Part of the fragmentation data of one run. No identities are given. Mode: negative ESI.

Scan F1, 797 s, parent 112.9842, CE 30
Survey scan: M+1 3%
68.9945 <100%>
69.9978 <2%>
70.9365 <4%>
108.0401 <1%>
112.9842 <6%>

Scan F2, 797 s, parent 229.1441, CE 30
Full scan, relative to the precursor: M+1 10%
69.9345 <2%>
92.9943 <2%>
99.9246 <1%>
142.9914 <1%>
167.1438 <18%>
168.1464 <2%>
185.1533 <1%>
185.8752 <2%>
208.9843 <2%>
211.1337 <67%>
211.8717 <1%>
212.1379 <6%>
229.1453 <100%>

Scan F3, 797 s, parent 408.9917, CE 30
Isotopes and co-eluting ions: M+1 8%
69.9451 <16%>
103.8892 <4%>
216.9880 <5%>
225.9322 <4%>
265.0094 <8%>
280.9846 <8%>
288.9922 <6%>
293.7328 <5%>
298.9925 <5%>
300.9885 <10%>
302.9845 <8%>
304.9843 <100%>
305.9880 <7%>
324.9893 <13%>
328.9817 <22%>
348.9867 <22%>
368.9818 <15%>
389.0090 <5%>
408.9962 <19%>

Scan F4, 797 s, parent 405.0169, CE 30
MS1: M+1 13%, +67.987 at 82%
112.9840 <10%>
119.0525 <8%>
204.9886 <12%>
240.9888 <23%>
254.9856 <47%>
259.0002 <11%>
260.9964 <96%>
278.9849 <25%>
281.0026 <100%>
284.9758 <10%>
296.9969 <11%>
301.0083 <26%>
304.9802 <14%>
316.9879 <12%>
324.9867 <42%>
344.9828 <25%>
364.9875 <28%>
384.9941 <12%>

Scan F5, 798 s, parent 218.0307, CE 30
69.8976 <2%>
86.0086 <3%>
87.0053 <6%>
99.9236 <1%>
115.9196 <1%>
132.9890 <1%>
144.0318 <1%>
145.0288 <1%>
172.0276 <4%>
173.0246 <5%>
198.9989 <1%>
200.0196 <2%>
201.0164 <1%>
218.0316 <100%>

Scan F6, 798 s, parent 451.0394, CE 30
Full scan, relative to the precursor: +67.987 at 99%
94.9923 <11%>
112.9840 <13%>
170.9862 <12%>
193.1533 <12%>
246.9964 <21%>
265.8174 <12%>
267.0063 <71%>
276.9891 <12%>
278.9849 <24%>
287.0121 <100%>
298.9925 <29%>
306.9804 <100%>
310.9987 <21%>
326.9878 <67%>
346.9911 <49%>
350.9857 <24%>
364.9875 <15%>
370.9865 <20%>
390.9814 <21%>
410.9963 <15%>

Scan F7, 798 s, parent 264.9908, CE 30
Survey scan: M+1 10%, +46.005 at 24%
68.9939 <4%>
96.9586 <4%>
103.0005 <6%>
112.9843 <11%>
130.0156 <3%>
131.0130 <10%>
132.0197 <2%>
133.0171 <6%>
174.0226 <3%>
175.0198 <5%>
178.9909 <3%>
194.9867 <2%>
205.0081 <2%>
216.9883 <13%>
218.0339 <6%>
219.0270 <7%>
221.0303 <2%>
224.9977 <3%>
244.9837 <15%>
246.0272 <3%>
247.0221 <4%>
264.9890 <100%>

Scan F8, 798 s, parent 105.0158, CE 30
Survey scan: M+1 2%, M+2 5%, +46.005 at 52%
52.5485 <82%>
83.9317 <100%>

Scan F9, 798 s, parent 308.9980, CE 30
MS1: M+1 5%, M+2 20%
138.0840 <5%>
146.9394 <6%>
171.1135 <5%>
177.0154 <9%>
182.9860 <6%>
192.9879 <6%>
204.9889 <100%>
218.0316 <5%>
218.8677 <6%>
219.0275 <6%>
224.9947 <38%>
228.9907 <6%>
240.9888 <9%>
242.9854 <26%>
245.0019 <5%>
248.9780 <17%>
264.1563 <7%>
265.1650 <7%>
267.9887 <6%>
268.9860 <18%>
288.9922 <18%>
308.9994 <24%>

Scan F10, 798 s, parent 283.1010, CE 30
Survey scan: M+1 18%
68.9939 <2%>
70.9387 <1%>
99.0801 <1%>
171.1008 <1%>
194.9867 <2%>
213.1499 <1%>
214.9918 <2%>
216.9880 <6%>
219.0059 <1%>
222.9976 <3%>
225.1483 <1%>
234.9996 <2%>
241.0279 <1%>
242.9883 <5%>
254.9871 <2%>
262.9914 <4%>
265.1814 <2%>
283.1006 <100%>

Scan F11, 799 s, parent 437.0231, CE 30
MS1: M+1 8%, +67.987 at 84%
51.9098 <9%>
108.9890 <11%>
210.9969 <12%>
230.9889 <13%>
236.9940 <11%>
252.9869 <14%>
266.9835 <52%>
272.9969 <100%>
278.9849 <10%>
290.9875 <27%>
293.0039 <97%>
296.9775 <12%>
304.9853 <19%>
313.0084 <53%>
316.9826 <14%>
328.9823 <14%>
332.9790 <50%>
336.9927 <34%>
356.9803 <30%>
376.9819 <21%>
397.0041 <9%>
416.9803 <11%>

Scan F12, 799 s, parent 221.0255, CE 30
87.9240 <14%>
89.0037 <32%>
99.9247 <20%>
103.9192 <52%>
115.9194 <29%>
116.9277 <9%>
118.8988 <18%>
130.0170 <6%>
131.0126 <25%>
132.9570 <6%>
134.8930 <10%>
145.0272 <7%>
154.9919 <20%>
174.0225 <38%>
175.0194 <100%>
176.0189 <12%>
176.9038 <10%>
177.9124 <12%>
185.8747 <7%>
191.0146 <7%>
200.9975 <8%>
221.0272 <38%>

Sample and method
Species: Homo sapiens
Acquired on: Agilent 6545 QTOF
This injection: extract: 80% methanol; genotype: control (empty vector); strain: MDA-MB-231; material: breast cancer cells; chromatography: Reversed phase; Agilent InfityLab Poroshell 120 SB-C18 (100 x 2.1mm, 2.7um)
Dataset: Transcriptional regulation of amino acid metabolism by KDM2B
